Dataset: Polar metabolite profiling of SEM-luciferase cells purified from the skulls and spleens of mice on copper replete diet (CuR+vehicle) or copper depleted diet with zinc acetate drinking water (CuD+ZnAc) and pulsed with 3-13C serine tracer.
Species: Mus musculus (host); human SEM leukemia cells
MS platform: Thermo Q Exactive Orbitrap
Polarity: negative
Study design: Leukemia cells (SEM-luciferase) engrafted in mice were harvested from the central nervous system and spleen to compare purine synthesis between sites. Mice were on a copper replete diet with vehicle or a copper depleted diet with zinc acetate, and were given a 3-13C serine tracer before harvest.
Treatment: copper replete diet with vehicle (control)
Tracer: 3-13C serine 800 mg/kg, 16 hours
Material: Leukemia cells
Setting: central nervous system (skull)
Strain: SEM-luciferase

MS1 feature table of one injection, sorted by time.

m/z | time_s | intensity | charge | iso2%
361.019 | 664 | 1.8e5 | - | -
159.067 | 664 | 1.4e5 | - | -
380.017 | 666 | 2.3e6 | 1 | -
168.981 | 666 | 1.2e6 | - | -
426.071 | 666 | 1.1e6 | - | -
275.014 | 666 | 3.8e5 | - | -
80.012 | 666 | 3.3e5 | - | -
335.044 | 666 | 2.8e5 | - | -
226.182 | 666 | 2.5e5 | - | -
461.905 | 666 | 2.0e5 | - | -
210.983 | 666 | 2.0e5 | - | -
139.976 | 666 | 1.6e5 | - | -
124.999 | 666 | 1.6e5 | - | -
157.087 | 666 | 1.4e5 | - | -
181.992 | 667 | 4.3e5 | - | -
173.046 | 667 | 3.2e5 | - | -
337.043 | 667 | 2.4e5 | - | -
116.960 | 667 | 2.3e5 | - | -
167.035 | 667 | 2.0e5 | - | -
110.036 | 667 | 1.7e5 | - | -
153.031 | 667 | 1.7e5 | - | -
365.038 | 668 | 8.7e5 | - | -
304.080 | 668 | 2.7e5 | - | -
425.075 | 668 | 2.7e5 | - | -
273.026 | 668 | 2.6e5 | - | -
171.030 | 668 | 2.6e5 | - | -
300.050 | 668 | 2.2e5 | - | -
207.052 | 668 | 1.8e5 | - | -
164.036 | 668 | 1.6e5 | - | -
477.071 | 669 | 7.3e5 | 1 | -
229.036 | 669 | 2.2e5 | - | -
88.041 | 670 | 1.5e6 | - | -
279.037 | 670 | 1.0e6 | - | -
289.030 | 670 | 4.9e5 | - | -
257.031 | 670 | 2.5e5 | - | -
270.993 | 670 | 2.1e5 | - | -
91.040 | 670 | 1.9e5 | - | -
100.004 | 670 | 1.8e5 | - | -
193.062 | 670 | 1.6e5 | - | -
259.023 | 671 | 9.8e5 | - | -
193.036 | 671 | 5.2e5 | - | -
395.025 | 671 | 3.0e5 | - | -
271.058 | 671 | 2.4e5 | - | -
410.104 | 671 | 2.4e5 | - | -
171.988 | 671 | 2.1e5 | - | -
321.056 | 671 | 2.1e5 | - | -
440.075 | 671 | 2.0e5 | - | -
215.978 | 671 | 1.7e5 | - | -
337.332 | 671 | 1.6e5 | - | -
127.052 | 671 | 1.5e5 | - | -
312.009 | 673 | 7.6e5 | - | -
247.058 | 673 | 2.3e5 | - | -
185.970 | 673 | 2.1e5 | - | -
113.036 | 673 | 1.9e5 | - | -
180.031 | 673 | 1.7e5 | - | -
113.000 | 673 | 1.6e5 | - | -
351.058 | 673 | 1.6e5 | - | -
313.005 | 674 | 2.9e6 | 1 | -
390.983 | 674 | 4.8e5 | - | -
289.069 | 674 | 4.4e5 | - | -
485.061 | 674 | 1.9e5 | - | -
327.182 | 674 | 1.7e5 | - | -
130.999 | 674 | 1.4e5 | - | -
205.036 | 675 | 9.5e5 | - | -
393.050 | 675 | 8.3e5 | 1 | -
305.053 | 675 | 8.0e5 | - | -
441.071 | 675 | 8.0e5 | - | -
643.120 | 675 | 3.6e5 | - | -
386.018 | 675 | 1.9e5 | - | -
427.055 | 676 | 1.3e6 | 1 | -
409.101 | 676 | 1.3e6 | - | -
304.997 | 676 | 6.2e5 | - | -
235.027 | 676 | 2.2e5 | - | -
767.253 | 676 | 1.9e5 | - | -
281.016 | 677 | 7.6e5 | - | -
365.019 | 677 | 4.7e5 | - | -
333.020 | 677 | 3.3e5 | - | -
304.000 | 677 | 1.9e5 | - | -
744.089 | 678 | 4.4e6 | 1 | 12
236.024 | 678 | 1.7e6 | 1 | -
306.016 | 678 | 1.6e6 | - | -
465.984 | 678 | 1.0e6 | 1 | -
263.022 | 678 | 4.3e5 | - | -
263.005 | 678 | 3.7e5 | - | -
88.992 | 678 | 3.2e5 | - | -
766.072 | 678 | 3.0e5 | - | -
426.059 | 678 | 2.9e5 | - | -
392.054 | 678 | 2.7e5 | - | -
826.246 | 678 | 2.7e5 | 2 | -
88.966 | 678 | 2.5e5 | - | -
464.147 | 678 | 2.5e5 | - | -
399.060 | 678 | 2.4e5 | - | -
281.250 | 678 | 2.0e5 | - | -
82.679 | 678 | 1.4e5 | - | -
265.021 | 679 | 1.7e6 | - | -
273.007 | 679 | 1.5e6 | - | -
186.966 | 679 | 8.3e5 | - | -
88.991 | 679 | 8.2e5 | - | -
209.977 | 679 | 6.3e5 | - | -
381.049 | 679 | 6.1e5 | - | -
929.306 | 679 | 5.5e5 | - | -
254.982 | 679 | 4.0e5 | - | -
233.012 | 679 | 2.9e5 | - | -
291.017 | 679 | 2.7e5 | - | -
322.972 | 679 | 2.6e5 | - | -
283.068 | 679 | 2.4e5 | - | -
207.031 | 679 | 2.0e5 | - | -
380.053 | 679 | 2.0e5 | - | -
505.085 | 679 | 1.8e5 | - | -
123.996 | 679 | 1.6e5 | - | -
159.067 | 679 | 1.5e5 | - | -
118.023 | 679 | 1.4e5 | - | -
298.918 | 681 | 5.7e5 | - | -
245.012 | 681 | 3.7e5 | - | -
175.019 | 681 | 3.2e5 | - | -
261.007 | 681 | 2.1e5 | - | -
373.044 | 681 | 1.9e5 | - | -
221.939 | 682 | 4.8e5 | - | -
321.009 | 682 | 3.6e5 | - | -
202.942 | 682 | 2.9e5 | - | -
143.035 | 682 | 2.5e5 | - | -
208.948 | 682 | 2.5e5 | - | -
214.997 | 682 | 2.1e5 | - | -
301.021 | 682 | 1.4e5 | - | -
148.955 | 683 | 2.5e6 | - | -
210.973 | 683 | 2.4e6 | - | -
289.002 | 683 | 1.4e6 | - | -
110.970 | 683 | 1.3e6 | - | -
288.951 | 683 | 1.3e6 | - | -
200.966 | 683 | 1.0e6 | - | -
391.053 | 683 | 6.9e5 | - | -
132.995 | 683 | 6.7e5 | - | -
204.980 | 683 | 4.5e5 | - | -
84.009 | 683 | 4.1e5 | - | -
288.006 | 683 | 3.8e5 | - | -
154.051 | 683 | 3.0e5 | - | -
125.036 | 683 | 2.5e5 | - | -
115.077 | 683 | 2.2e5 | - | -
73.030 | 683 | 2.0e5 | - | -
319.032 | 683 | 1.5e5 | - | -
201.041 | 684 | 1.4e6 | - | -
245.031 | 684 | 9.2e5 | - | -
215.057 | 684 | 8.9e5 | - | -
272.010 | 684 | 4.7e5 | - | -
155.035 | 684 | 3.9e5 | - | -
208.938 | 684 | 2.3e5 | - | -
89.011 | 684 | 2.0e5 | - | -
96.960 | 685 | 4.6e6 | - | -
222.937 | 685 | 3.5e5 | - | -
930.307 | 685 | 2.2e5 | - | -
991.497 | 685 | 1.8e5 | - | -
274.010 | 685 | 1.7e5 | - | -
510.958 | 685 | 1.6e5 | - | -
423.079 | 685 | 1.6e5 | - | -
293.535 | 686 | 1.3e6 | 2 | -
287.954 | 686 | 4.2e5 | - | -
318.096 | 686 | 3.7e5 | - | -
266.024 | 686 | 2.2e5 | - | -
139.023 | 686 | 2.0e5 | - | -
246.043 | 686 | 1.6e5 | - | -
588.078 | 688 | 3.8e6 | 1 | 8
335.063 | 688 | 3.6e5 | - | -
198.064 | 688 | 3.2e5 | - | -
129.056 | 688 | 2.3e5 | - | -
106.993 | 688 | 2.1e5 | - | -
189.041 | 688 | 1.7e5 | - | -
180.031 | 688 | 1.6e5 | - | -
327.182 | 688 | 1.6e5 | - | -
154.985 | 688 | 1.6e5 | - | -
425.075 | 688 | 1.4e5 | - | -
82.030 | 688 | 1.4e5 | - | -
78.959 | 689 | 2.8e6 | - | -
303.037 | 689 | 8.8e5 | - | -
270.940 | 689 | 5.7e5 | - | -
203.020 | 689 | 5.4e5 | - | -
275.089 | 689 | 4.2e5 | - | -
321.002 | 689 | 2.6e5 | - | -
187.025 | 689 | 2.5e5 | - | -
826.412 | 689 | 2.4e5 | - | -
256.971 | 689 | 2.3e5 | - | -
214.001 | 689 | 2.3e5 | - | -
231.015 | 689 | 2.1e5 | - | -
667.067 | 689 | 2.1e5 | - | -
130.999 | 689 | 1.4e5 | - | -
197.984 | 690 | 3.9e6 | - | -
562.950 | 690 | 1.3e6 | 1 | -
633.130 | 690 | 6.5e5 | - | -
377.014 | 690 | 4.6e5 | - | -
265.149 | 690 | 2.6e5 | - | -
251.078 | 690 | 2.4e5 | - | -
261.063 | 690 | 2.1e5 | - | -
225.041 | 690 | 1.6e5 | - | -
408.049 | 691 | 1.5e6 | - | -
201.136 | 691 | 9.6e5 | - | -
306.067 | 691 | 4.7e5 | - | -
306.571 | 691 | 4.4e5 | - | -
359.004 | 691 | 4.0e5 | - | -
322.995 | 691 | 3.5e5 | - | -
168.964 | 691 | 2.1e5 | - | -
264.957 | 691 | 2.1e5 | - | -
